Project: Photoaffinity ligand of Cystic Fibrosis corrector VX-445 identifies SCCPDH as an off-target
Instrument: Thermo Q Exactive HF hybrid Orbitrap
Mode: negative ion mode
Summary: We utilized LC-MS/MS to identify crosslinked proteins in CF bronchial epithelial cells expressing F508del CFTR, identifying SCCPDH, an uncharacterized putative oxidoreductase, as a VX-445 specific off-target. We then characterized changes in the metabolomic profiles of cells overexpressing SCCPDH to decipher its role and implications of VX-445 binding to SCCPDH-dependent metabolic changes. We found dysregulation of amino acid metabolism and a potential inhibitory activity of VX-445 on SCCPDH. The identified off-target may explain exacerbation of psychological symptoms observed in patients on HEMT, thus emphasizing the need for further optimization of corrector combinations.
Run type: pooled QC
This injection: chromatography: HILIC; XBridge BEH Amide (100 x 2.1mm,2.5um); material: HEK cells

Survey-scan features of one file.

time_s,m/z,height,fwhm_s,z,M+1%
546,274.021,3.2e4,8,-,-
547,252.039,7.4e4,7,-,-
547,489.018,2.9e4,8,-,-
547,271.081,3.4e4,6,-,-
547,174.107,6.2e4,5,-,-
547,467.035,3.8e4,7,-,-
547,391.040,3.5e4,7,-,-
548,131.082,2.1e5,5,1,5
548,93.046,3.4e4,7,-,-
548,241.092,2.9e4,5,-,-
549,267.072,2.7e4,26,-,-
550,247.057,1.8e5,6,1,11
550,210.028,7.0e4,11,-,-
550,229.046,6.2e4,6,1,10
550,280.104,3.5e4,6,-,-
551,231.027,5.6e4,6,-,-
552,450.173,7.7e4,6,-,-
554,133.013,1.7e5,1,-,-
556,241.012,1.4e5,6,1,8
556,420.022,5.1e4,8,-,-
556,338.989,3.4e4,6,-,-
557,133.014,1.6e5,3,-,-
557,460.028,5.9e4,7,-,-
558,422.088,1.1e5,6,1,16
560,132.867,1.5e5,15,-,-
560,357.000,9.2e4,27,-,-
561,115.003,3.9e4,10,-,-
561,213.085,3.8e4,6,-,-
561,135.029,3.2e4,7,-,-
562,378.981,2.9e4,24,-,-
563,171.006,1.5e5,5,-,-
563,225.099,5.0e4,6,-,-
563,392.013,3.7e4,6,1,31
563,489.990,2.8e4,5,1,30
563,294.036,2.8e4,5,-,-
564,336.051,2.8e4,5,-,-
565,131.082,6.1e4,6,-,-
566,371.015,5.8e4,6,-,-
568,334.126,4.6e4,5,1,15
568,121.040,2.9e4,130,-,-
569,91.030,2.9e4,78,-,-
570,136.862,5.4e4,37,-,-
572,132.867,1.7e5,12,-,-
574,134.864,1.2e5,38,-,-
576,784.152,4.2e4,7,1,32
576,408.163,2.9e4,5,-,-
576,549.168,4.5e4,5,-,-
577,132.867,1.6e5,17,-,-
579,289.033,1.6e5,11,1,9
579,348.001,1.5e5,5,1,8
579,387.010,4.0e4,13,-,-
579,336.887,3.6e4,44,-,-
579,106.041,8.9e4,1,-,-
585,134.047,9.1e4,3,-,-
586,133.014,1.2e5,4,-,-
586,343.091,6.3e4,7,1,10
587,134.046,1.3e5,5,1,7
587,394.059,2.8e4,6,-,-
587,319.044,4.4e4,15,-,-
588,133.013,1.2e5,3,-,-
590,347.004,5.3e4,5,1,14
590,146.938,5.8e4,45,-,-
591,133.014,1.0e5,5,-,-
593,373.102,4.5e4,6,-,-
593,132.867,1.4e5,6,-,-
596,261.109,1.0e5,6,1,12
596,449.153,6.1e4,5,1,19
596,192.928,3.6e4,28,-,-
597,858.058,3.3e4,7,1,37
598,782.063,4.8e4,6,-,-
598,993.659,4.1e4,3,2,72
598,73.569,9.3e4,6,-,-
598,730.091,5.9e4,6,1,30
598,662.605,5.3e4,4,1,15
598,146.923,4.2e4,24,-,-
598,711.092,5.5e4,5,2,61
599,112.936,1.2e5,1,-,-
599,475.091,2.8e4,7,-,-
599,112.985,2.1e5,3,-,-
599,133.013,1.1e5,5,-,-
599,112.936,1.2e5,2,-,-
601,202.997,2.8e4,48,-,-
601,90.010,5.8e4,7,-,-
601,111.008,3.4e4,8,-,-
602,884.172,1.0e5,4,1,34
602,149.936,6.1e4,17,-,-
602,193.926,6.4e4,15,-,-
602,134.027,4.7e4,6,-,-
602,290.968,3.2e4,6,-,-
603,133.013,1.3e5,4,-,-
603,243.042,8.8e4,8,-,-
603,443.128,5.1e4,5,1,18
603,465.110,3.0e4,5,-,-
604,481.090,3.7e4,5,-,-
604,192.023,3.5e4,19,-,-
605,341.019,5.3e4,8,-,-
606,357.000,6.7e4,10,-,-
606,91.030,2.9e4,19,-,-
606,438.997,3.0e4,8,-,-
607,132.867,9.6e4,2,-,-
609,112.985,2.1e5,4,-,-
610,134.046,6.9e4,2,-,-
612,132.867,1.5e5,6,-,-
612,216.928,4.7e4,11,-,-
613,314.906,3.6e4,11,-,-
613,533.106,6.4e4,6,-,-
613,164.956,4.1e4,13,-,-
613,134.046,6.3e4,3,-,-
613,89.024,2.1e5,2,-,-
613,338.067,4.8e4,5,1,13
613,136.862,4.3e4,14,-,-
614,134.864,1.1e5,14,-,-
615,133.013,6.3e4,4,-,-
615,112.985,2.1e5,6,-,-
615,106.041,7.4e4,1,-,-
615,104.025,3.9e4,130,-,-
615,134.046,6.4e4,2,1,7
616,132.867,1.3e5,6,-,-
616,445.053,3.3e4,5,-,-
616,558.065,1.0e5,7,-,-
618,134.046,6.8e4,8,-,-
619,132.980,8.4e4,2,-,-
619,180.899,2.7e4,3,-,-
619,126.880,2.7e4,3,-,-
620,235.926,4.1e4,6,-,-
620,307.907,4.0e4,5,-,-
621,289.949,1.5e5,4,1,24
621,262.930,1.1e5,3,1,21
621,500.920,1.1e5,5,-,-
621,304.909,8.1e4,7,1,23
621,148.949,6.3e4,9,-,-
621,175.968,5.1e4,6,1,19
621,340.946,3.0e4,8,-,-
621,614.901,2.8e4,3,-,-
621,387.940,1.9e5,6,-,-
621,275.957,1.1e5,7,-,-
621,501.921,8.1e4,5,-,-
621,502.918,7.6e4,4,1,43
621,158.970,7.0e4,4,-,-
621,288.937,5.5e4,9,-,-
621,392.906,3.5e4,4,1,37
621,616.900,2.8e4,4,-,-
621,78.959,2.1e5,2,-,-
621,210.949,1.5e5,10,-,-
621,192.939,5.1e4,8,-,-
621,742.801,3.6e4,4,2,82
622,132.980,1.3e5,9,-,-
622,278.925,8.6e4,8,-,-
622,120.954,4.0e4,10,-,-
622,246.960,2.8e4,6,-,-
622,388.936,1.6e5,6,1,32
622,98.956,7.0e4,1,-,-
623,164.944,1.3e5,11,1,18
623,131.984,1.2e5,9,-,-
623,102.988,5.8e4,10,-,-
623,226.966,5.4e4,10,-,-
623,394.511,3.2e4,5,-,-
623,370.508,9.8e4,5,1,31
623,618.061,7.1e4,4,2,41
623,276.954,5.1e4,7,-,-
623,70.999,4.7e4,6,-,-
623,362.507,3.8e4,3,-,-
623,244.964,3.2e4,6,-,-
623,628.051,3.0e4,7,-,-
623,651.048,2.9e4,4,2,109
624,336.521,2.1e5,5,2,32
624,393.511,6.3e4,5,2,79
624,430.477,4.6e4,4,-,-
624,506.876,3.2e4,4,-,-
624,394.893,3.0e4,3,-,-
624,487.468,2.9e4,4,2,61
624,617.060,1.8e5,4,2,62
624,788.031,7.4e4,5,1,57
624,120.944,5.9e4,5,-,-
624,405.496,4.0e4,5,2,50
624,159.474,3.9e4,3,-,-
624,158.484,3.9e4,3,-,-
624,212.937,3.8e4,4,-,-
624,427.499,3.4e4,4,2,74
624,151.520,3.3e4,6,-,-
624,727.017,3.0e4,5,-,-
624,431.477,2.8e4,6,-,-
624,278.915,2.0e5,5,1,27
624,86.994,8.4e4,8,-,-
624,404.496,7.9e4,5,2,44
624,392.895,6.3e4,6,-,-
624,396.489,5.8e4,4,2,54
624,161.979,5.8e4,8,-,-
624,371.009,4.3e4,4,-,-
624,262.912,3.5e4,7,-,-
624,79.957,3.1e4,2,-,-
624,393.896,2.8e4,5,-,-
625,166.932,9.2e4,5,-,-
625,106.041,8.4e4,1,-,-
625,666.045,4.3e4,3,-,-
625,136.939,8.0e4,5,-,-
625,262.902,5.3e4,4,-,-
625,677.055,3.3e4,4,-,-
625,397.489,3.1e4,4,-,-
625,422.473,3.0e4,2,-,-
625,704.043,5.6e4,4,-,-
625,726.015,5.4e4,6,-,-
625,211.941,3.6e4,5,-,-
625,165.935,1.0e5,5,-,-
625,97.959,4.5e4,5,-,-
625,116.928,3.3e4,40,-,-
626,194.927,6.3e4,5,-,-
626,98.964,5.0e4,5,-,-
626,677.531,2.8e4,4,-,-
628,180.973,3.1e4,12,-,-
628,349.054,3.1e4,9,-,-
629,248.078,3.6e4,16,-,-
629,89.024,1.9e5,4,-,-
631,106.041,7.4e4,1,-,-
632,130.983,1.5e5,3,-,-
632,89.024,1.7e5,2,-,-
632,91.030,2.7e4,8,-,-
633,132.867,1.7e5,5,-,-
633,90.010,5.0e4,6,-,-
633,104.025,3.7e4,3,-,-
634,134.047,5.3e4,7,-,-
635,259.022,2.1e5,7,1,7
635,89.024,1.9e5,3,-,-
638,112.985,2.1e5,9,-,-
638,89.024,2.0e5,3,-,-
639,132.867,1.8e5,16,-,-
639,90.010,4.8e4,1,-,-
642,133.013,3.1e4,20,-,-
643,89.024,1.9e5,5,-,-
643,134.046,5.3e4,5,-,-
644,587.031,5.7e4,7,1,22
645,96.960,1.8e5,3,-,-
645,231.932,5.2e4,27,-,-
645,96.960,1.6e5,0,-,-
645,425.081,8.5e4,6,-,-
645,685.008,4.2e4,8,-,-
647,134.046,5.5e4,4,-,-
647,350.103,3.0e4,6,1,16
647,112.985,2.0e5,3,-,-
647,89.024,1.9e5,4,-,-
648,195.051,3.5e4,31,-,-
648,112.985,2.1e5,1,-,-
649,89.024,1.9e5,2,-,-
650,90.010,5.4e4,15,-,-
650,134.046,5.0e4,3,-,-
650,96.960,1.3e5,7,-,-
651,536.069,3.6e4,6,-,-
651,216.928,3.4e4,29,-,-
651,164.956,3.4e4,31,-,-
653,91.030,2.9e4,13,-,-
654,112.985,2.1e5,7,-,-
655,353.005,6.2e4,8,-,-
655,107.025,4.7e4,33,-,-
655,176.935,3.3e4,29,-,-
656,589.079,3.1e4,6,-,-
657,588.076,1.6e5,6,-,-
658,133.014,3.4e4,9,-,-
658,112.985,2.1e5,4,-,-
658,89.024,1.9e5,10,-,-
658,134.047,5.8e4,8,-,-
658,90.010,5.5e4,4,-,-
659,633.129,4.3e4,6,-,-
659,111.008,3.3e4,3,-,-
659,709.123,3.3e4,7,-,-
660,111.008,2.8e4,4,-,-
660,194.946,5.8e4,28,-,-
660,107.025,4.7e4,3,-,-
661,78.959,2.1e5,4,-,-
661,426.023,1.8e5,86,1,13
663,402.995,6.8e4,53,-,-
663,107.025,4.1e4,2,-,-
664,91.030,2.7e4,7,-,-
665,107.024,4.1e4,2,-,-
666,112.985,1.9e5,3,-,-
666,95.025,3.3e4,61,-,-
667,208.917,5.0e4,17,-,-
667,178.948,1.2e5,10,-,-
667,164.927,5.5e4,18,-,-
668,78.959,1.9e5,4,-,-
668,89.024,1.9e5,4,-,-
668,434.872,1.2e5,7,1,9
668,134.046,5.4e4,7,-,-
668,372.902,5.2e4,11,-,-
668,502.860,3.8e4,9,-,-
668,130.965,2.7e4,5,-,-
668,118.965,8.9e4,9,-,-
668,90.010,5.6e4,6,-,-
668,570.797,3.2e4,8,-,-
668,310.880,8.2e4,14,-,-
668,104.025,4.4e4,71,-,-
668,121.040,3.4e4,30,-,-
668,242.943,4.5e4,17,-,-
669,226.927,1.1e5,18,-,-
669,564.830,6.0e4,6,-,-
670,440.838,5.7e4,10,-,-
670,320.886,4.3e4,13,-,-
670,206.972,2.7e4,6,-,-
670,112.985,1.8e5,3,-,-
670,89.024,1.8e5,2,-,-
670,107.025,4.9e4,5,-,-
672,112.985,1.9e5,3,-,-
672,107.025,5.2e4,8,-,-
672,89.024,1.9e5,2,-,-
672,90.010,5.9e4,5,-,-
672,378.868,2.9e4,18,-,-
672,174.948,2.7e4,5,-,-
672,91.030,2.8e4,6,-,-
674,91.030,2.7e4,4,-,-
674,112.985,2.0e5,4,-,-
675,78.959,1.9e5,5,-,-
677,89.024,2.0e5,5,-,-
677,112.985,1.9e5,1,-,-
677,134.047,4.6e4,3,-,-
678,248.909,3.5e4,72,-,-
682,742.071,3.2e4,9,-,-
682,89.024,1.9e5,3,-,-
683,90.010,5.9e4,8,-,-
683,604.071,2.0e5,6,1,20
683,146.961,1.4e5,28,-,-
684,112.985,2.0e5,2,-,-
684,134.047,5.7e4,7,-,-
684,90.010,6.2e4,1,-,-
685,89.024,2.0e5,9,-,-
686,90.010,5.5e4,3,-,-
688,107.025,4.5e4,7,-,-
689,112.985,1.9e5,1,-,-
689,112.985,2.0e5,1,-,-
690,91.030,2.8e4,9,-,-
691,90.010,5.5e4,4,-,-
691,109.040,3.8e4,31,-,-
692,107.025,4.7e4,2,-,-
693,134.047,5.3e4,3,-,-
695,112.985,2.0e5,1,-,-
695,90.010,5.3e4,4,-,-
696,107.025,4.7e4,5,-,-
697,112.985,2.0e5,1,-,-
697,95.025,3.3e4,11,-,-
698,132.867,1.6e5,30,-,-
698,89.024,1.8e5,1,-,-
698,107.024,5.1e4,1,-,-
698,91.030,2.9e4,2,-,-
699,95.025,3.2e4,7,-,-
700,89.024,1.8e5,3,-,-
700,90.010,5.6e4,7,-,-
700,107.025,4.5e4,1,-,-
703,112.985,2.1e5,2,-,-
703,89.024,1.9e5,2,-,-
704,78.959,1.8e5,2,-,-
704,112.985,2.0e5,1,-,-
704,89.024,1.9e5,1,-,-
704,134.047,5.2e4,10,-,-
704,91.030,2.8e4,2,-,-
705,78.959,1.8e5,4,-,-
706,90.010,5.6e4,2,-,-
706,112.985,2.0e5,1,-,-
707,132.867,1.7e5,4,-,-
707,134.046,5.9e4,2,-,-
707,107.025,5.0e4,10,-,-
708,112.985,2.1e5,4,-,-
708,90.010,5.2e4,2,-,-
708,89.024,1.8e5,1,-,-
710,132.867,1.6e5,2,-,-
710,90.010,5.4e4,6,-,-
711,89.024,1.8e5,3,-,-
711,78.959,1.8e5,7,-,-
712,107.025,4.4e4,4,-,-
713,338.989,9.4e4,14,-,-
714,524.929,3.5e4,119,-,-
715,132.867,1.5e5,2,-,-
715,91.030,2.7e4,1,-,-
716,89.024,1.8e5,5,-,-
717,95.025,3.3e4,21,-,-
717,78.959,1.6e5,1,-,-
717,91.030,2.8e4,5,-,-
718,78.959,1.7e5,5,-,-
718,106.041,5.2e4,5,-,-
720,134.046,5.6e4,4,-,-
721,91.030,2.9e4,1,-,-
721,132.867,1.6e5,6,-,-
721,121.040,3.1e4,31,-,-
722,106.041,8.1e4,2,-,-
722,132.867,1.6e5,2,-,-
724,107.025,5.1e4,9,-,-
724,134.046,5.7e4,3,-,-
724,104.025,4.1e4,17,-,-
724,109.040,3.9e4,8,-,-
725,112.985,2.1e5,6,-,-
725,78.959,1.7e5,5,-,-
726,107.025,4.8e4,7,-,-
726,132.867,1.6e5,3,-,-
726,104.025,4.0e4,4,-,-
726,90.010,6.0e4,7,-,-
727,91.030,2.9e4,2,-,-
727,112.985,2.1e5,1,-,-
728,134.046,5.7e4,2,-,-
730,89.024,1.8e5,2,-,-
730,134.046,5.8e4,3,-,-
730,90.010,5.5e4,3,-,-
730,109.040,4.0e4,13,-,-
730,132.867,1.6e5,5,-,-
